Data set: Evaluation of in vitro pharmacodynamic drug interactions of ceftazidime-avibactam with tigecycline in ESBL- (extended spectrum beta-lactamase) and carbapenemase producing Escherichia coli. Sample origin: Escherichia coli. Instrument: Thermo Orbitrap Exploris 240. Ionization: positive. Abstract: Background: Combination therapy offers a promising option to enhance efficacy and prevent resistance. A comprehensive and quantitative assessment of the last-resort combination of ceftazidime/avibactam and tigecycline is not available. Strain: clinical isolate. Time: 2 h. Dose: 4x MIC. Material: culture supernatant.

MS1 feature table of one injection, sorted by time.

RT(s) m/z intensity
707 373.1713 9.3e5
707 138.0579 7.4e5
708 135.0479 3.7e6
708 453.0306 1.0e6
708 319.9933 1.0e6
708 471.2919 8.7e5
709 416.1590 3.2e6
709 427.1819 1.4e6
709 331.2335 1.1e6
709 156.0714 9.6e5
711 156.0806 1.5e6
711 95.0602 5.9e5
711 162.0966 7.0e6
711 460.2508 6.4e5
712 156.0721 1.6e6
713 526.2976 7.9e5
713 115.0878 6.8e5
713 448.1822 6.4e5
715 134.0448 3.3e6
715 274.1969 1.1e6
715 452.2022 8.7e5
716 205.0817 4.3e6
716 294.1669 3.6e6
716 163.0711 2.0e6
716 361.2441 1.1e6
716 187.0711 6.4e5
716 178.0584 6.0e5
717 411.2164 4.4e6
717 275.1842 2.8e6
717 157.0735 2.2e6
717 375.2345 1.2e6
717 70.0638 9.6e5
718 254.1267 9.8e5
719 235.1187 4.7e6
719 175.1439 2.9e6
720 150.0581 3.5e6
720 72.0806 3.3e6
720 414.2706 9.5e5
720 331.2335 9.2e5
720 821.4246 7.4e5
721 120.0653 3.6e6
721 104.0704 2.6e6
721 469.2763 1.5e6
721 498.3029 8.5e5
722 129.1020 1.9e6
722 84.0806 1.1e6
722 84.0791 9.8e5
723 362.1554 5.2e6
723 491.3545 3.7e6
723 61.5456 6.9e5
723 491.1977 5.9e5
724 247.1783 3.8e6
724 643.3395 1.7e6
724 84.0798 8.2e5
724 228.1704 8.0e5
724 106.0497 7.1e5
724 544.2734 6.8e5
724 86.0962 5.4e6
724 479.2243 8.1e5
725 423.2234 1.3e6
727 341.2179 2.1e6
727 259.0921 1.7e6
728 226.0820 4.8e6
728 446.2604 1.2e6
728 182.0921 1.1e6
728 187.0711 8.5e5
730 303.2022 5.5e6
730 104.0704 2.6e6
730 136.5893 8.6e5
731 118.0861 4.6e6
731 316.1863 7.6e5
731 314.1819 5.9e5
731 267.1085 5.7e5
732 404.2023 1.1e6
732 586.3183 6.0e5
733 150.0581 3.4e6
733 449.1874 9.3e5
733 497.2587 9.3e5
733 424.1822 9.1e5
733 558.2510 8.6e5
734 317.2179 4.3e6
734 90.0548 3.4e6
734 425.2614 6.0e5
735 436.2078 2.9e6
735 373.1713 1.4e6
735 328.1850 1.1e6
735 333.1918 6.5e5
736 274.1766 2.2e6
737 274.1947 3.3e6
737 274.1246 9.0e5
737 234.1084 6.9e5
737 217.0817 2.3e6
737 148.0603 1.4e6
738 400.2299 4.1e6
738 72.0794 1.4e6
738 68.5472 9.8e5
738 257.0744 6.8e5
738 361.2190 6.3e5
739 547.3666 4.3e6
739 175.1188 8.1e5
739 296.1686 6.1e5
740 86.0963 5.3e6
740 102.0548 8.0e5
741 322.1869 5.8e6
741 90.0548 3.3e6
741 193.0817 2.0e6
742 695.3402 2.1e6
742 170.0922 8.0e5
743 407.2285 4.7e6
743 421.1860 1.1e6
743 561.7798 7.4e5
744 365.1849 1.4e6
744 88.0391 7.9e5
744 204.1179 5.8e5
745 460.3125 3.3e6
745 525.7692 7.4e5
745 332.1449 7.4e5
745 343.2085 6.3e5
746 120.0653 3.5e6
746 299.0845 8.6e5
746 384.2056 7.5e5
747 362.1554 5.1e6
747 241.0817 2.0e6
747 767.4029 7.6e5
747 553.1980 6.8e5
747 429.2453 6.7e5
748 176.0551 4.9e6
748 88.0391 1.7e6
748 226.1548 1.1e6
748 161.1282 9.3e5
748 542.2560 7.7e5
749 118.0861 4.2e6
749 497.2587 1.8e6
749 133.5840 9.1e5
749 267.1580 7.0e5
749 339.1788 6.1e5
750 175.1187 3.8e6
750 278.6633 2.7e6
750 431.1880 1.0e6
750 415.2186 7.3e5
750 449.1872 6.4e5
750 556.3192 6.2e5
750 227.1137 2.2e6
750 137.0910 2.0e6
750 432.1721 6.3e5
751 294.1808 3.2e6
751 378.1503 2.8e6
751 273.1686 1.6e6
751 420.2217 6.6e5
751 70.0638 6.1e5
751 239.1136 5.9e5
751 195.1231 5.8e5
752 118.0861 3.9e6
752 175.1188 3.5e6
752 191.0661 2.0e6
752 84.0806 7.3e5
752 562.7788 7.2e5
752 382.1718 6.7e5
752 246.1710 6.6e5
753 228.1704 3.2e6
753 147.1126 8.9e5
753 129.1020 7.1e5
753 355.1243 5.8e5
754 517.7719 2.3e6
754 247.1784 1.9e6
754 403.2295 1.0e6
754 72.0794 9.9e5
755 217.0817 6.5e6
755 235.0923 3.2e6
755 348.1397 1.3e6
755 360.1397 7.1e5
756 404.2023 3.6e6
756 562.2773 1.2e6
756 303.2022 9.2e5
757 361.2078 6.9e6
757 547.2601 7.2e5
758 372.2238 3.0e6
759 192.0864 2.1e6
759 373.1713 7.3e5
760 532.2669 8.7e5
760 198.0759 7.2e5
760 415.2113 6.2e5
761 314.1707 1.5e6
761 334.1794 1.3e6
762 386.2395 8.6e5
762 483.2431 8.3e5
762 157.1082 8.0e5
762 384.1762 6.4e5
763 395.2034 1.2e6
763 456.7243 8.2e5
763 270.1809 6.6e5
764 425.2615 3.2e6
764 74.0599 1.2e6
764 519.2590 6.9e5
764 325.1390 6.8e5
764 247.1397 6.2e5
764 188.1755 4.0e6
764 386.1320 1.3e6
764 727.8878 8.6e5
764 329.1928 7.4e5
764 347.2285 6.8e5
764 244.1551 6.7e5
765 411.2235 5.2e6
765 171.1490 7.2e5
766 84.0806 6.7e5
766 269.1492 6.5e5
767 226.1548 5.7e6
767 245.1628 3.0e6
767 70.0638 1.8e6
767 506.2450 1.1e6
767 122.5862 1.0e6
767 487.3233 7.8e5
767 227.1388 7.5e5
768 407.1955 2.4e6
768 415.2184 1.4e6
768 303.1117 9.2e5
768 371.2285 5.9e5
769 90.0548 3.2e6
769 235.0924 1.7e6
769 262.1394 7.5e5
769 625.8088 7.0e5
770 118.0861 4.5e6
770 421.1859 2.0e6
770 267.1085 1.2e6
771 367.1973 1.5e6
771 532.2830 8.6e5
771 212.0664 7.6e5
771 590.7882 6.5e5
772 72.0806 3.1e6
772 393.1800 6.0e5
774 411.1508 6.2e5
775 245.0766 1.2e6
775 258.1446 5.8e5
776 386.2143 1.8e6
776 416.7477 6.2e5
776 86.0963 5.2e6
776 118.0861 4.5e6
776 310.1869 3.5e6
776 90.0548 3.3e6
776 311.1234 2.0e6
776 374.2143 1.5e6
777 158.0921 2.3e6
777 227.1136 1.5e6
777 285.2029 1.4e6
777 221.0765 8.8e5
777 278.1529 8.0e5
778 364.1347 7.3e5
779 175.1247 3.0e6
780 157.1082 1.9e6
781 523.3415 5.3e6
781 339.1851 2.5e6
781 130.0973 1.9e6
781 697.4526 1.9e6
781 355.2502 1.0e6
781 197.1006 9.7e5
781 60.0555 8.3e5
781 112.0868 8.2e5
781 180.1353 7.9e5
781 512.2930 7.4e5
782 70.0650 4.6e6
782 371.2121 6.7e5
783 399.2380 2.1e6
784 175.0855 7.5e5
785 175.1266 1.0e6
786 171.1491 1.5e6
787 90.0548 3.2e6
787 285.0843 1.9e6
788 118.0861 3.9e6
788 201.1105 8.0e5
788 429.2451 5.8e5
788 401.2139 1.1e6
789 416.1659 1.6e6
789 479.7236 8.4e5
789 416.2247 7.6e5
790 311.1728 1.3e6
790 74.0599 1.1e6
790 372.2237 7.5e5
790 84.0791 6.4e5
790 239.1136 6.3e5
791 244.1653 6.7e6
791 303.1117 2.2e6
791 569.7590 6.6e5
791 475.2614 6.1e5
792 86.0962 4.8e6
792 512.2819 1.1e6
792 256.6447 7.6e5
793 72.0806 3.3e6
793 272.1714 2.2e6
794 120.0806 1.5e6
795 70.0649 3.6e6
795 501.3750 7.4e5
796 213.0980 1.4e6
796 157.1081 9.7e5
796 286.1505 8.5e5
797 153.1327 5.9e6
797 147.1088 5.8e6
797 147.1157 5.7e6
797 346.2080 2.4e6
797 136.1061 2.0e6
797 147.1375 1.8e6
797 358.2080 1.7e6
797 173.1282 1.7e6
797 131.0831 9.8e5
797 147.1049 8.8e5
797 147.1234 8.2e5
797 284.1712 8.1e5
798 269.1492 3.1e6
798 101.1071 1.6e6
798 477.2698 8.6e5
798 317.1926 7.8e5
799 225.1265 4.9e6
799 228.4165 6.5e5
800 371.2318 1.2e6
800 373.2077 5.9e5
801 439.2180 3.7e6
801 542.2924 1.6e6
801 147.1062 1.3e6
801 277.1390 2.3e6
801 396.2364 1.1e6
802 290.1455 3.2e6
803 333.2128 5.7e6
804 375.2234 4.6e6
804 490.2501 3.7e6
804 569.7771 1.1e6
805 507.2772 3.3e6
805 557.3033 2.9e6
805 103.1228 1.6e6
806 285.2030 3.8e6
806 331.2084 1.3e6
807 218.1497 2.5e6
807 494.3079 9.3e5
807 445.2401 5.9e5
808 695.3274 1.1e6
808 388.2187 7.6e5
808 539.7723 7.3e5
808 143.1052 6.9e5
808 662.3114 6.4e5
808 205.1181 5.8e5
809 249.0451 1.9e6
809 241.0309 1.4e6
809 258.1446 1.0e6
809 245.0380 9.3e5
810 278.6508 7.6e5
811 86.0963 5.8e6
811 70.0650 3.6e6
811 304.1612 1.9e6
812 118.0861 4.4e6
812 90.0548 3.5e6
812 72.0806 3.2e6
812 104.0704 2.3e6
812 304.1742 7.8e5
815 213.0980 6.2e6
815 118.0861 4.1e6
815 526.2430 7.3e5
815 175.1187 2.6e6
815 555.2766 1.5e6
815 690.3118 1.0e6
816 243.1086 1.5e6
816 501.3753 1.1e6
816 289.1867 8.5e5
816 468.1973 6.6e5
816 251.1914 6.4e5
816 467.2244 5.9e5
817 70.0650 3.9e6
817 290.1456 1.5e6
817 427.7091 1.2e6
817 74.0599 1.1e6
818 397.2555 2.9e6
818 120.0653 2.9e6
818 84.0806 2.3e6
818 277.1391 2.1e6
819 409.7524 6.6e5
820 354.1769 8.9e5
820 247.1532 8.5e5
820 360.1987 7.9e5
820 267.1086 6.8e5
821 115.0864 6.5e6
821 276.1553 2.0e6
824 490.2503 2.2e6
825 90.0548 3.2e6
825 72.0806 3.1e6
825 766.8694 5.9e5
826 86.0963 4.7e6
826 150.0581 3.2e6
826 262.1395 3.1e6
826 129.1021 4.3e6
826 301.2231 2.3e6
826 240.1706 7.7e5
826 258.1943 7.5e5
827 588.4070 3.2e6
828 294.7073 2.8e6
829 439.1950 6.9e5
829 450.7119 6.0e5
830 577.7748 8.6e5
830 266.1659 7.9e5
830 526.2977 6.3e5
831 243.1086 2.3e6
832 425.2616 4.0e6
832 213.1345 1.5e6
832 374.2144 7.1e5
